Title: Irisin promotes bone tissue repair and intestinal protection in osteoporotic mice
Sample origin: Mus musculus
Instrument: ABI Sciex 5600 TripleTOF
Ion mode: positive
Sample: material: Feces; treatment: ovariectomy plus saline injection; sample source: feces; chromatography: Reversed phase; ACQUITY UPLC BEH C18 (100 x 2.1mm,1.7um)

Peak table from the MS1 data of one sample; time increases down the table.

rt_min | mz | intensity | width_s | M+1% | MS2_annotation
11.28 | 112.1123 | 2.4e7 | 17 | - | C7H14N+
11.28 | 140.1435 | 1.8e7 | 60 | - | C9H18N+
11.30 | 98.0969 | 1.3e8 | 6 | - |
11.32 | 84.0813 | 7.7e7 | 5 | - |
11.32 | 86.0970 | 1.1e7 | 6 | - |
11.36 | 98.0969 | 1.3e8 | 4 | - |
11.36 | 126.1279 | 1.7e7 | 60 | - | C8H16N+
11.36 | 338.3421 | 1.7e7 | 10 | 24 |
11.44 | 86.0970 | 1.1e7 | 5 | - |
11.45 | 100.1124 | 5.3e8 | 10 | - | C6H14N+
11.46 | 142.1591 | 1.6e8 | 3 | - | C9H20N+
11.51 | 98.0969 | 1.3e8 | 6 | - |
11.51 | 84.0814 | 7.9e7 | 15 | - |
11.51 | 86.0970 | 1.2e7 | 8 | - |
11.59 | 100.1124 | 5.4e8 | 10 | - | C6H14N+
11.65 | 124.0871 | 7.0e7 | 3 | 6 | C6H10N3+
11.66 | 142.1591 | 1.6e8 | 12 | - | C9H20N+
11.67 | 98.0969 | 1.3e8 | 5 | - |
11.69 | 84.0814 | 7.8e7 | 3 | - |
11.70 | 100.1124 | 5.0e8 | 6 | - | C6H14N+
11.72 | 100.1124 | 5.4e8 | 3 | - | C6H14N+
11.72 | 128.1435 | 2.2e8 | 10 | - | C8H18N+
11.72 | 98.0969 | 1.4e8 | 3 | - |
11.74 | 124.0871 | 5.9e7 | 3 | - | C6H10N3+
11.77 | 142.1591 | 1.7e8 | 14 | - | C9H20N+
11.77 | 84.0813 | 8.3e7 | 13 | 6 |
11.77 | 112.1124 | 2.4e7 | 48 | - | C7H14N+
11.77 | 126.1279 | 1.8e7 | 29 | - | C8H16N+
11.77 | 84.0450 | 1.5e7 | 25 | - |
11.77 | 86.0970 | 1.2e7 | 28 | - |
11.78 | 98.0969 | 1.4e8 | 7 | - |
11.80 | 124.0871 | 8.9e7 | 3 | 6 | C6H10N3+
11.81 | 100.1125 | 4.8e8 | 3 | - | C6H14N+
11.85 | 143.1625 | 1.6e7 | 108 | - |
11.91 | 100.1124 | 5.4e8 | 6 | - | C6H14N+
11.92 | 84.0814 | 7.9e7 | 5 | 5 |
12.00 | 100.1124 | 5.5e8 | 11 | - | C6H14N+
12.00 | 98.0969 | 1.4e8 | 17 | - |
12.00 | 84.0813 | 7.8e7 | 7 | - |
12.00 | 140.1435 | 1.8e7 | 20 | - | C9H18N+
12.01 | 142.1591 | 1.7e8 | 12 | - | C9H20N+
12.06 | 124.0871 | 9.6e7 | 3 | 7 | C6H10N3+
12.09 | 153.1387 | 7.0e7 | 15 | 11 | C9H17N2+
12.09 | 130.1592 | 1.3e7 | 92 | - |
12.14 | 84.0813 | 8.1e7 | 6 | - |
12.16 | 100.1124 | 5.6e8 | 9 | - | C6H14N+
12.16 | 153.1387 | 6.8e7 | 7 | - | C9H17N2+
12.16 | 126.1279 | 1.7e7 | 21 | - | C8H16N+
12.18 | 102.1280 | 1.5e7 | 59 | - |
12.22 | 124.0872 | 6.4e7 | 2 | 7 | C6H10N3+
12.25 | 142.1592 | 1.6e8 | 7 | - | C9H20N+
12.25 | 84.0814 | 8.2e7 | 7 | - |
12.26 | 153.1388 | 6.8e7 | 11 | - | C9H17N2+
12.29 | 124.0872 | 1.0e8 | 3 | 6 | C6H10N3+
12.32 | 102.1281 | 1.4e7 | 8 | - |
12.33 | 100.1124 | 5.3e8 | 7 | - | C6H14N+
12.37 | 98.0969 | 1.3e8 | 10 | - |
12.37 | 84.0813 | 8.1e7 | 4 | - |
12.40 | 100.1124 | 5.4e8 | 6 | - | C6H14N+
12.40 | 693.5645 | 1.4e7 | 46 | 42 |
12.41 | 84.0450 | 1.4e7 | 34 | - |
12.42 | 142.1592 | 1.6e8 | 8 | - | C9H20N+
12.42 | 99.0923 | 4.9e7 | 63 | 3 |
12.42 | 102.1280 | 1.5e7 | 11 | - |
12.46 | 98.0969 | 1.3e8 | 3 | - |
12.47 | 142.1591 | 1.7e8 | 4 | - | C9H20N+
12.49 | 124.0871 | 4.5e7 | 3 | - |
12.56 | 142.1591 | 1.8e8 | 4 | 9 | C9H20N+
12.56 | 98.0969 | 1.5e8 | 8 | - |
12.56 | 84.0814 | 8.0e7 | 5 | - |
12.56 | 112.1123 | 2.5e7 | 19 | 8 | C7H14N+
12.56 | 129.1469 | 2.0e7 | 155 | 4 |
12.56 | 140.1435 | 1.8e7 | 8 | - | C9H18N+
12.56 | 126.1279 | 1.8e7 | 13 | 9 | C8H16N+
12.56 | 86.0970 | 1.1e7 | 27 | - |
12.58 | 124.0872 | 5.3e7 | 3 | - | C6H10N3+
12.60 | 126.1280 | 1.7e7 | 6 | - | C8H16N+
12.61 | 142.1592 | 1.7e8 | 6 | - | C9H20N+
12.61 | 114.1280 | 4.1e7 | 156 | 8 | C7H16N+
12.61 | 86.0970 | 1.2e7 | 6 | 8 |
12.62 | 100.1124 | 6.1e8 | 3 | 6 | C6H14N+
12.64 | 124.0871 | 4.6e7 | 2 | - | C6H10N3+
12.65 | 162.0763 | 1.8e7 | 7 | - | C6H12NO4+
12.67 | 184.9859 | 3.1e8 | 2 | - |
12.67 | 186.9815 | 1.2e8 | 2 | - |
12.67 | 140.1435 | 1.4e7 | 3 | - | C9H18N+
12.67 | 192.1386 | 1.3e7 | 2 | - |
12.68 | 111.0205 | 4.8e8 | 3 | 0 |
12.68 | 102.0342 | 2.9e8 | 3 | 0 |
12.68 | 98.5125 | 1.7e8 | 3 | - |
12.68 | 182.9856 | 1.5e8 | 9 | 4 |
12.68 | 90.5264 | 1.2e8 | 3 | - |
12.68 | 167.0131 | 1.2e8 | 2 | 4 |
12.68 | 81.5212 | 1.1e8 | 3 | - |
12.68 | 139.9882 | 1.0e8 | 3 | - |
12.68 | 111.5195 | 7.9e7 | 3 | - |
12.68 | 125.9866 | 6.5e7 | 2 | 3 |
12.68 | 99.5127 | 6.1e7 | 4 | - |
12.68 | 90.5075 | 5.5e7 | 3 | - |
12.68 | 141.9590 | 4.0e7 | 10 | 3 |
